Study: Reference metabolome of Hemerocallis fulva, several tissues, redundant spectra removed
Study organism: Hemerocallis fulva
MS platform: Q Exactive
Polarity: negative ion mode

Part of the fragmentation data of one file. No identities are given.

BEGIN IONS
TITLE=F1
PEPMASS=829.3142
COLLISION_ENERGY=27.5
59.0125 100
71.0125 58
113.0233 34
101.0232 32
73.0281 27
639.3011 25
89.0231 22
85.0282 18
657.3144 11
83.0125 10
161.0445 9
96.9590 9
699.3227 8
119.0337 8
621.2910 7
95.0125 6
395.1711 5
477.2481 5
72.9918 5
179.0556 5
681.3099 5
143.0339 5
END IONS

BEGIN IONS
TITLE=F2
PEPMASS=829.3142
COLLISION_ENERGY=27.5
59.0125 100
71.0125 58
113.0233 34
101.0232 32
73.0281 27
639.3011 25
89.0231 22
85.0282 18
657.3144 11
83.0125 10
161.0445 9
96.9590 9
699.3227 8
119.0337 8
621.2910 7
95.0125 6
395.1711 5
477.2481 5
72.9918 5
179.0556 5
681.3099 5
143.0339 5
END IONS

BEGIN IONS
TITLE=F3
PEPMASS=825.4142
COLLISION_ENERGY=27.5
149.0446 100
89.0231 35
71.0125 8
131.0339 7
73.0282 4
END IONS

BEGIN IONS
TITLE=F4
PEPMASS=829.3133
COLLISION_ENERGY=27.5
223.0606 100
149.0234 62
164.0469 53
59.0125 33
355.1030 14
121.0285 8
149.0442 5
224.0638 5
147.0442 4
179.0703 4
71.0125 3
END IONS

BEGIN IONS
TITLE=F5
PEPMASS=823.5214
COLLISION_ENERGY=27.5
277.2172 100
327.2175 75
253.0926 25
235.0819 17
171.1018 14
309.2070 13
183.1383 12
85.0282 11
71.0125 8
59.0125 7
278.2204 7
101.0232 7
211.1332 6
328.2212 5
96.9589 5
291.1972 5
89.0232 4
251.1651 4
113.0233 4
161.0446 3
END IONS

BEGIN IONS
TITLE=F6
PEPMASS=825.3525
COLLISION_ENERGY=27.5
397.1841 100
183.0267 67
399.1632 38
71.0125 37
381.1528 34
355.1735 32
337.1630 32
379.1738 22
112.0155 22
83.0127 22
59.0125 21
101.0232 20
193.1204 20
141.0159 17
166.9952 16
151.0004 16
99.0076 15
277.1417 12
237.1101 12
227.0165 9
235.1312 8
73.0282 7
END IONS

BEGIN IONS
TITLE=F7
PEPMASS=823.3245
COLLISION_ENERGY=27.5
455.2285 100
59.0125 26
71.0125 17
413.2179 13
101.0232 11
235.1698 9
456.2320 9
85.0282 8
113.0233 7
73.0282 6
89.0231 5
251.1651 4
96.9588 3
END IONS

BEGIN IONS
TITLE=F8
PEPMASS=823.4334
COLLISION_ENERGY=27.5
823.4333 100
211.1333 53
195.1382 31
425.2910 26
59.0125 20
183.1383 15
71.0125 13
213.1492 13
101.0231 9
89.0232 8
113.0233 8
377.2688 6
85.0281 5
407.2798 5
96.9589 4
359.2583 4
315.2692 4
87.0075 3
209.0808 3
125.0235 3
212.1364 3
147.0440 2
END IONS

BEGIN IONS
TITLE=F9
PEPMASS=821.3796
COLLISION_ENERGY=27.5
59.0125 100
631.3694 45
71.0126 27
113.0233 20
613.3594 19
101.0232 17
85.0282 15
691.3915 14
649.3799 13
673.3787 9
125.0232 8
89.0231 8
632.3705 8
73.0282 7
143.0342 5
469.3177 5
83.0126 5
87.0072 4
95.0127 4
97.0285 4
161.0446 4
119.0341 3
END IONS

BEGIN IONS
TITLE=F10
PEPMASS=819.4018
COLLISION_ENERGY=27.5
209.0813 100
149.0598 53
59.0125 45
819.4020 35
233.1542 9
171.1019 7
210.0846 7
71.0125 7
101.0232 4
403.2482 4
591.2250 4
89.0232 4
421.2596 4
85.0283 3
113.0231 3
END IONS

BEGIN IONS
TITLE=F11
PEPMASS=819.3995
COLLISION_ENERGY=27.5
59.0125 100
141.0160 56
397.1349 12
279.2330 6
361.2364 5
437.1267 4
419.1155 3
END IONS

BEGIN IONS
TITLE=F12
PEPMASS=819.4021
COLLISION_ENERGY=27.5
819.4019 100
59.0125 69
233.1543 32
71.0125 29
801.3914 20
171.1019 18
629.3530 17
101.0233 16
403.2496 16
113.0233 15
89.0232 14
85.0282 10
385.2382 9
125.0961 8
421.2577 8
73.0282 7
647.3640 7
249.1495 6
209.0820 6
211.1331 6
83.0488 6
689.3730 5
END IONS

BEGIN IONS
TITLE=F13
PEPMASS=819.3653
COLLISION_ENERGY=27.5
59.0125 100
71.0125 17
101.0232 10
113.0232 8
89.0231 7
73.0282 6
209.0814 6
233.1543 6
373.1867 6
85.0283 5
161.0446 5
331.1761 5
149.0601 3
629.3533 3
END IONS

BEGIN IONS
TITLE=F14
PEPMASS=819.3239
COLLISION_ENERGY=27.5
209.0813 100
149.0598 44
59.0125 39
71.0125 5
591.2230 5
171.1019 4
210.0846 4
233.1544 4
END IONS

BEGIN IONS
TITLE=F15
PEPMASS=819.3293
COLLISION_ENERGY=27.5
59.0125 100
71.0125 11
269.1027 10
101.0232 8
311.1133 7
85.0281 5
161.0445 5
463.2184 5
73.0281 4
113.0232 4
89.0231 3
END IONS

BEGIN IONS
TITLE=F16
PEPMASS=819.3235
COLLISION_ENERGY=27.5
209.0812 100
149.0598 47
59.0125 40
207.0655 9
177.0184 7
192.0419 6
210.0846 5
223.0969 5
191.0703 5
267.0872 3
END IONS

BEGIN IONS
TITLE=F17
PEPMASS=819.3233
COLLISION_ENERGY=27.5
209.0813 100
149.0598 48
59.0125 45
223.0972 8
177.0184 7
207.0656 6
192.0419 5
191.0706 5
210.0847 4
END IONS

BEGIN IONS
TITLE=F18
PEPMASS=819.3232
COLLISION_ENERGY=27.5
209.0813 100
59.0125 57
149.0598 55
519.1868 50
181.0498 27
166.0263 27
399.1445 22
317.1027 18
233.0816 17
191.0706 16
85.0282 14
459.1656 14
218.0577 11
151.0029 11
203.0344 11
651.2444 11
195.0656 10
302.0795 9
387.1454 7
520.1898 7
165.0186 6
179.0342 6
END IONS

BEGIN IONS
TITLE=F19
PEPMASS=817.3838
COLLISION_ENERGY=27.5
59.0125 100
141.0160 56
397.1353 12
277.2171 6
359.2199 6
437.1277 5
419.1167 3
END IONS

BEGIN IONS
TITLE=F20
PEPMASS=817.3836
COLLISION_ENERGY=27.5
59.0125 100
141.0159 58
397.1350 13
277.2177 7
437.1277 5
419.1152 5
359.2205 5
END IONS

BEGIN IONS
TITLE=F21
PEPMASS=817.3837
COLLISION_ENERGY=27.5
59.0125 100
141.0159 60
397.1348 11
277.2172 6
359.2202 5
437.1271 4
71.0125 3
END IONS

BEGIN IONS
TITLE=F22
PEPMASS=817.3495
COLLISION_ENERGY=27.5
59.0125 100
71.0125 52
113.0233 41
627.3381 38
89.0231 27
101.0232 25
85.0282 17
73.0282 15
687.3588 13
645.3485 12
161.0446 11
609.3282 11
669.3476 9
119.0337 9
125.0236 8
143.0341 7
628.3442 7
83.0126 6
95.0127 6
87.0076 4
465.2832 4
179.0550 4
END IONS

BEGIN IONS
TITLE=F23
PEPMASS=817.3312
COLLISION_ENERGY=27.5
59.0125 100
753.2772 62
785.3032 58
71.0125 53
113.0233 31
627.3383 28
134.0602 27
101.0232 27
89.0231 23
85.0282 16
73.0283 16
754.2827 13
786.3035 11
83.0127 9
340.1457 9
384.1335 9
645.3536 8
687.3588 8
161.0446 8
125.0233 7
122.0600 7
398.1514 7
END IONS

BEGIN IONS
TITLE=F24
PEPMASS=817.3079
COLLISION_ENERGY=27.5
147.0441 100
59.0125 12
145.0650 9
189.0549 8
209.0813 7
119.0491 5
149.0597 4
71.0125 4
649.2286 4
148.0476 4
166.0262 3
181.0497 3
END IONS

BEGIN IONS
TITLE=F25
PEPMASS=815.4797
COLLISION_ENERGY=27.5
209.1177 100
277.2170 77
227.1284 10
253.0913 9
278.2193 8
88.9867 5
210.1210 4
59.0125 4
235.0818 4
71.0127 3
445.2045 3
END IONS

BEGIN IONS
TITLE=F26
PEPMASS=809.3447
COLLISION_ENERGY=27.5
71.0125 100
723.3442 92
705.3333 90
59.0125 85
101.0232 60
113.0233 48
85.0282 45
89.0231 38
765.3539 30
561.2891 28
73.0281 23
543.2802 17
119.0337 16
83.0126 15
99.0075 14
706.3354 13
724.3414 13
87.0076 12
161.0449 12
95.0127 12
125.0236 11
191.0552 10
END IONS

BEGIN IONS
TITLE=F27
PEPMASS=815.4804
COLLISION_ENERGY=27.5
209.1177 100
277.2171 50
227.1283 10
210.1220 7
253.0936 7
83.0489 5
278.2200 4
59.0125 3
163.1116 3
END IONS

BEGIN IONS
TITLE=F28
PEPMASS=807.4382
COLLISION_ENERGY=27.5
213.1489 100
397.1348 18
195.1382 13
183.1382 13
415.1456 9
59.0125 8
71.0125 7
89.0231 6
101.0231 5
214.1522 5
113.0234 3
END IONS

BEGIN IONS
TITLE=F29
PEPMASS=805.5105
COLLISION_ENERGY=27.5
291.1965 100
185.1175 12
121.1012 9
292.1998 8
125.0961 5
277.2169 5
197.1174 3
END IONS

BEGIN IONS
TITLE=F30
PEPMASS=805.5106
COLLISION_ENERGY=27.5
291.1965 100
185.1175 11
121.1012 8
292.1996 7
277.2170 6
80.9639 5
125.0961 4
197.1173 3
END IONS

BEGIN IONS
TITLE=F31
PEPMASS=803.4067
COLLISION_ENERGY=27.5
803.4061 100
405.2639 25
59.0125 21
211.1331 17
71.0126 11
387.2538 11
101.0232 10
89.0231 9
325.2531 8
369.2423 7
209.0821 6
343.2641 6
359.2588 5
69.9550 5
113.0233 5
149.0598 4
85.0282 4
315.2689 3
361.2741 3
341.2471 3
239.1640 3
241.1808 3
END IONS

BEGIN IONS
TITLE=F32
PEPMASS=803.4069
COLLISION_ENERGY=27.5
803.4067 100
209.0813 28
59.0125 27
61.9870 25
405.2645 24
149.0599 17
71.0125 13
387.2540 12
211.1334 9
101.0232 8
89.0230 8
369.2430 7
325.2541 6
85.0282 6
359.2576 6
343.2639 5
341.2474 3
361.2753 3
113.0230 3
96.9590 3
191.0705 3
87.0076 2
END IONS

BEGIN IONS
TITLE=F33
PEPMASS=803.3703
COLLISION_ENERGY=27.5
59.0125 100
315.1809 11
71.0125 9
101.0232 6
357.1915 5
113.0233 5
85.0282 4
161.0446 4
73.0282 3
END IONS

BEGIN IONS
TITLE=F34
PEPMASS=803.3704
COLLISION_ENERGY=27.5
59.0125 100
71.0125 12
315.1811 9
101.0232 6
113.0232 5
85.0282 5
161.0445 4
73.0282 4
END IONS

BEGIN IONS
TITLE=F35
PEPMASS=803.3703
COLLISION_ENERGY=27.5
59.0125 100
71.0125 10
315.1808 9
101.0232 6
85.0282 5
113.0233 4
161.0446 4
END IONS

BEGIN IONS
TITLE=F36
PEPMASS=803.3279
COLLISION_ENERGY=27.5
59.0125 100
149.0598 85
503.1921 82
315.0874 68
330.1109 65
635.2496 51
209.0812 47
653.2602 33
461.1821 24
301.0714 23
300.0634 23
316.0941 22
489.1771 20
85.0283 18
593.2396 17
229.0499 13
767.3041 9
257.0454 9
285.0410 8
177.0545 8
179.0339 8
194.0578 7
END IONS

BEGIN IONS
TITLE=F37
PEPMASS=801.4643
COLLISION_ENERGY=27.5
209.1176 100
277.2169 84
61.9870 49
201.1130 43
59.0125 18
253.0932 11
227.1275 11
141.0163 10
235.0825 7
278.2206 6
60.0383 5
101.0233 5
80.9636 4
210.1201 4
120.0467 4
178.0200 4
END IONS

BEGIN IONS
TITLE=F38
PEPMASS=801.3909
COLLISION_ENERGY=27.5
783.3806 100
59.0125 88
801.3907 83
71.0125 63
171.1018 58
233.1541 56
403.2490 43
89.0231 39
101.0232 37
209.0813 32
397.1347 30
249.1492 29
147.0442 26
385.2377 22
421.2594 22
113.0234 22
125.0961 19
85.0282 19
211.1333 17
784.3818 16
149.0593 16
87.0074 15
END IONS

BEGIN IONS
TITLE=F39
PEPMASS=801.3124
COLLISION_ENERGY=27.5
209.0814 100
149.0598 53
59.0125 38
210.0850 6
147.0807 3
END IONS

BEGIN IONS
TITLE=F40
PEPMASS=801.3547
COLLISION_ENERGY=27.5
59.0125 100
611.3427 40
71.0125 29
113.0232 19
725.2824 19
101.0231 16
85.0282 14
629.3543 13
89.0231 12
593.3317 11
134.0600 10
671.3654 9
398.1504 9
209.0814 7
73.0281 7
612.3476 6
149.0598 5
757.3101 5
161.0448 5
125.0231 5
653.3518 5
769.2718 4
END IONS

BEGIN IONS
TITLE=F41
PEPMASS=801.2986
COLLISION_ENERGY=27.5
59.0125 100
725.2820 62
801.2946 37
71.0125 35
134.0601 34
398.1506 28
611.3432 27
113.0232 21
101.0232 20
89.0232 20
757.3084 17
769.2715 15
85.0281 13
209.0811 12
629.3508 11
410.1509 11
726.2861 10
593.3318 9
149.0596 8
370.1545 7
119.0340 7
382.1166 6
END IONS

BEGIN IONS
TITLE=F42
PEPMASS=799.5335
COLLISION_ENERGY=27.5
121.0285 100
677.4966 16
678.4993 3
END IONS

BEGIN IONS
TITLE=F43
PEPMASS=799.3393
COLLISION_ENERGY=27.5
59.0125 100
71.0125 46
113.0232 34
101.0233 29
609.3264 21
89.0232 20
85.0283 18
73.0281 18
119.0340 11
147.0442 10
161.0446 10
781.3694 9
627.3403 8
83.0125 7
96.9587 7
591.3178 6
209.0814 6
179.0548 6
143.0336 5
149.0596 5
669.3452 5
125.0230 4
END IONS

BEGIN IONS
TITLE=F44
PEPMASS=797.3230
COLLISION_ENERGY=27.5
59.0125 100
71.0125 44
113.0233 35
607.3119 27
101.0232 25
89.0231 20
85.0282 15
73.0281 14
161.0445 9
119.0338 9
625.3226 9
445.2599 6
143.0341 5
589.2999 5
179.0549 5
87.0073 5
95.0127 5
125.0234 4
505.2804 4
667.3329 4
83.0126 4
463.2704 4
END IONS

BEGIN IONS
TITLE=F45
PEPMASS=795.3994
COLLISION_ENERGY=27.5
59.0125 100
141.0159 60
397.1347 10
255.2327 5
337.2360 5
437.1264 4
END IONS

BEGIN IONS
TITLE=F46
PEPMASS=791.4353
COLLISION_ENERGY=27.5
209.1176 100
277.2176 71
235.0955 43
80.9640 35
791.4338 32
78.9576 25
228.0375 24
227.1286 23
375.4391 23
END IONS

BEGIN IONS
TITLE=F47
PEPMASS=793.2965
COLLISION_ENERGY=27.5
116.9274 100
99.9246 10
117.0182 10
117.9275 6
73.0281 5
99.0075 4
116.9712 4
END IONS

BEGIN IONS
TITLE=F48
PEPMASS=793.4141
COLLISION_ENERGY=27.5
277.2171 100
201.1124 63
199.0970 52
225.1122 36
171.1015 36
207.1022 33
71.0125 27
59.0125 25
253.0929 22
757.4452 17
435.1860 11
461.2012 10
739.4239 9
109.0649 9
695.4035 9
278.2204 9
199.1336 9
89.0230 7
163.1121 7
311.1693 7
721.4164 7
243.1237 6
END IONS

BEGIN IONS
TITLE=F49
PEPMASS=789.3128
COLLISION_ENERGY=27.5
209.0812 100
59.0125 49
149.0598 48
96.9588 36
162.0314 8
191.0704 6
177.0549 6
223.0972 6
210.0848 5
225.0765 5
165.0545 4
85.0283 4
END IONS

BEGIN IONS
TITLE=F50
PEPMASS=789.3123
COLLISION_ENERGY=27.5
209.0813 100
59.0125 48
149.0598 47
223.0969 10
177.0184 6
191.0706 5
192.0422 5
207.0657 4
85.0282 4
210.0847 3
549.2138 3
END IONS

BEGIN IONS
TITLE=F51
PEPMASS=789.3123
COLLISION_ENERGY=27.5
209.0813 100
149.0599 47
59.0125 39
489.1762 18
287.0922 12
369.1344 12
191.0706 9
272.0691 7
85.0282 7
203.0704 7
257.0453 6
136.0156 6
429.1555 5
166.0264 5
151.0388 5
233.0813 5
188.0474 5
561.2137 5
210.0850 5
181.0494 4
621.2358 4
579.2211 4
END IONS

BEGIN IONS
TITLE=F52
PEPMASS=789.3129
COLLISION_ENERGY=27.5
209.0813 100
59.0125 65
149.0598 63
489.1764 55
369.1342 22
191.0707 18
287.0926 18
151.0392 15
85.0282 15
136.0156 14
429.1555 14
166.0261 13
181.0497 13
621.2334 13
203.0707 12
579.2227 10
233.0815 10
188.0467 9
272.0685 8
639.2444 8
357.1339 7
165.0550 7
END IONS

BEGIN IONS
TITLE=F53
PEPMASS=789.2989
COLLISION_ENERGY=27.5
729.2782 100
112.9845 81
483.0452 80
103.9191 65
104.9269 61
68.9944 57
113.0232 51
469.0637 48
114.9478 45
409.0069 41
71.0126 39
184.9539 29
172.9536 28
451.0561 25
61.9870 24
158.9379 19
336.9861 16
130.9424 16
730.2831 15
142.9425 14
501.0538 14
112.9977 14
END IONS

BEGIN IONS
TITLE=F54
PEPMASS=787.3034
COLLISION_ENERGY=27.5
59.0125 100
191.0553 14
71.0125 14
101.0233 11
73.0282 9
113.0232 7
89.0232 5
373.1866 5
85.0283 5
161.0446 4
83.0126 4
147.0439 3
END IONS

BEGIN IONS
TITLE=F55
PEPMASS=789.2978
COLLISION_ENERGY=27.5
112.9845 100
68.9944 96
483.0443 79
729.2785 78
103.9190 57
113.0233 52
104.9268 51
469.0645 43
114.9476 39
409.0060 31
71.0125 27
172.9534 24
184.9538 23
451.0546 19
158.9376 17
130.9425 17
112.9971 16
730.2807 15
69.0333 15
142.9426 13
87.9240 13
501.0552 13
END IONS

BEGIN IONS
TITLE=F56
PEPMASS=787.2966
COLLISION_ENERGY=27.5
209.0813 100
149.0598 61
59.0125 56
577.2068 23
177.0553 8
223.0971 6
161.0238 6
191.0701 5
427.1413 5
96.9588 5
210.0849 4
176.0469 4
162.0311 3
147.0805 3
END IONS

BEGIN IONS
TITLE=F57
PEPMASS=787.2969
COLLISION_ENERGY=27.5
209.0812 100
149.0598 58
59.0125 45
577.2075 20
177.0547 7
223.0968 6
210.0843 5
END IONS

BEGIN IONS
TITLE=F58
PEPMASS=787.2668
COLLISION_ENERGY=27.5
223.0606 100
208.0370 46
149.0234 32
164.0470 27
385.1139 20
193.0135 16
179.0704 10
152.0105 8
163.0393 6
121.0284 4
169.0498 4
224.0641 4
END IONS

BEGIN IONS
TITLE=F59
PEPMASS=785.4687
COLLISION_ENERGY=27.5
277.2172 100
211.1334 43
185.1176 32
61.9870 14
278.2205 8
253.0928 7
59.0125 6
71.0125 4
209.1179 3
212.1377 3
235.0822 3
END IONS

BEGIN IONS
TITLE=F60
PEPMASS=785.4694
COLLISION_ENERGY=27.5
211.1334 100
277.2171 91
185.1176 67
447.2237 10
253.0923 9
278.2218 9
59.0125 8
212.1369 6
183.1384 5
61.9869 5
209.1176 4
89.0234 4
END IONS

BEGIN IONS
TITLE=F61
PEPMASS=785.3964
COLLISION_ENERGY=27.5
785.3960 100
405.2639 38
59.0125 33
71.0125 29
89.0231 25
387.2548 22
397.1346 15
101.0233 14
369.2426 12
113.0231 11
87.0075 10
179.0549 10
191.0546 10
85.0284 9
325.2533 8
359.2584 7
343.2641 7
125.0232 5
161.0445 5
73.0281 4
119.0339 4
315.2680 4
END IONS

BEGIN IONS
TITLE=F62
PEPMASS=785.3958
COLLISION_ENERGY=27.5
785.3956 100
405.2642 40
59.0125 39
71.0125 34
89.0232 27
101.0232 21
387.2544 18
397.1352 14
113.0232 12
179.0551 10
85.0282 9
359.2586 9
369.2436 9
87.0076 8
191.0554 8
125.0232 8
325.2531 6
343.2643 6
73.0282 5
119.0337 5
161.0441 4
361.2731 4
END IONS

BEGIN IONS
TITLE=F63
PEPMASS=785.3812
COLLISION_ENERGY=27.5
537.3275 100
375.2748 20
59.0125 13
538.3310 12
519.3173 10
71.0125 9
101.0232 6
357.2641 6
89.0231 5
113.0232 3
85.0282 3
END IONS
